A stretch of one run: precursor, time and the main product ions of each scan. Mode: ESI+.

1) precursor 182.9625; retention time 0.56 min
Product m/z	height
84.9598	805
86.9927	146
98.9774	127
102.9704	134
105.0033	379
113.9639	238
116.9883	905
131.9743	102
134.9989	10000
142.0352	111
144.9832	826
153.0096	5151
154.9671	118
158.0155	120
160.0441	239
162.9939	9092
172.9781	1626
181.0043	120

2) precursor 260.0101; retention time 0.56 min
Product m/z	height
84.9598	1117
102.9704	173
134.9988	246
162.9940	223
172.9781	169
182.9619	111
190.9529	183
190.9888	1136
200.9730	1851
204.0207	142
208.9640	146
214.0045	179
218.9507	1813
218.9837	10000
232.0154	2008
236.9589	1713
241.9535	150
241.9995	592
260.0100	2534

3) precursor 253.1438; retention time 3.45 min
Product m/z	height
81.0701	2607
91.0543	2386
93.0699	2340
105.0700	2349
109.0649	2778
119.0855	2715
121.0648	3245
131.0855	2224
133.0648	2119
133.0761	3359
133.1013	2201
135.0805	2152
143.0855	2242
147.0804	2747
165.0909	2104
171.1168	2467
175.1122	2379
208.1331	2062
217.1216	3242
235.1339	4736
236.1285	3064
253.1450	10000

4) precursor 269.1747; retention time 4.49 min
Product m/z	height
79.0545	4607
81.0700	10000
85.0649	4651
93.0700	5898
95.0492	4268
95.0856	6143
97.0649	5547
99.0804	3857
105.0699	5474
107.0855	6484
109.0650	5684
121.1012	3921
123.0805	6270
131.0853	3904
133.1014	4741
145.1011	6484
159.1171	6426
205.1226	4814
233.1176	7324
233.1539	4561
251.1257	8647
269.1725	9644

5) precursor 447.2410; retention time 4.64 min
Product m/z	height
79.0544	7796
81.0701	10000
83.0493	5695
93.0699	9350
97.0648	5601
101.0597	6006
105.0699	9025
107.0854	8085
109.0648	7168
119.0856	9403
131.0853	6634
133.1013	6541
145.1013	7912
161.0959	5993
167.0702	5699
171.1165	7493
199.1117	6015
213.1268	6024
215.1068	5984
217.1225	5695
241.1224	5948
259.1315	7818

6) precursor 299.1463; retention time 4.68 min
Product m/z	height
81.0701	10000
83.0492	5677
93.0699	9066
95.0493	6732
95.0854	6500
97.0649	9091
105.0699	5364
107.0856	6677
109.0651	6778
119.0857	7455
121.1012	5702
131.0855	5904
133.1011	5965
135.0806	6773
139.0754	5571
141.0733	8005
153.0913	7126
161.0957	5439
217.1229	6121
263.1280	6172
281.1516	7480
282.1347	6788

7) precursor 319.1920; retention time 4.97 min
Product m/z	height
81.0701	1143
93.0699	972
95.0493	1151
95.0856	1605
105.0699	1055
107.0855	1117
109.1012	928
119.0855	1338
135.0806	885
157.1011	842
165.0908	784
171.1167	1023
175.1479	1089
202.1223	1674
213.1269	921
227.1426	797
255.1377	1122
274.1435	1511
301.1452	1576
301.1802	1671
302.1378	1398
319.1960	10000

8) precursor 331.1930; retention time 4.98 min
Product m/z	height
81.0701	1146
93.0699	1532
95.0492	904
95.0856	878
105.0700	721
107.0854	903
109.0648	1384
111.0805	672
119.0857	780
121.0648	745
121.1009	773
123.0805	697
135.0804	892
145.1012	668
157.1017	696
159.1168	662
162.1277	815
173.1323	982
215.0819	710
313.1451	865
313.1849	1204
331.1976	10000

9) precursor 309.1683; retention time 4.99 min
Product m/z	height
93.0700	1373
95.0491	1009
95.0855	1210
105.0699	1238
107.0855	1469
109.0647	1117
119.0856	1221
123.0803	1268
133.1012	1406
135.0804	1020
145.1012	1486
149.0961	1138
159.1168	1158
161.0962	1272
175.1120	1144
185.1325	1065
231.1389	1051
245.1543	1311
273.1483	1643
291.1241	1581
291.1594	2329
309.1679	10000

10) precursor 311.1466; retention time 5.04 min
Product m/z	height
81.0701	901
93.0700	1035
95.0854	1076
107.0854	887
109.0650	870
119.0855	1331
121.1011	988
123.0805	1229
133.1007	970
147.1169	938
149.0961	959
159.1169	1202
187.1116	885
205.1227	908
229.1231	984
247.1323	1561
275.1272	1593
275.1607	1039
276.1246	917
293.1395	1871
294.1350	1584
311.1461	10000

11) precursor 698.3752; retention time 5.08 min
Product m/z	height
77.9574	663
82.0652	2571
109.0647	854
119.0858	772
137.0959	810
268.1549	1471
511.0436	712
609.8031	781
644.3103	690
660.5319	792
698.3796	10000

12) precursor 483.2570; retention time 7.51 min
Product m/z	height
81.0699	480
93.0701	467
95.0490	783
97.0649	513
105.0699	800
109.0653	526
109.1012	628
119.0854	607
121.0649	608
123.1172	538
131.0856	458
133.1007	1384
135.1172	528
145.1013	700
157.1008	469
159.1171	570
175.1119	483
175.1470	441
185.1327	443
447.2922	485
465.2226	473
483.2542	10000

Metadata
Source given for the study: environmental samples
Instrument: Q Exactive
Method: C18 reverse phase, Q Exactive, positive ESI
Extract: solid phase extraction (PPL), methanol
Material: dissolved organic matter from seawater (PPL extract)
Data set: Lab ETNP 2017 and 2018
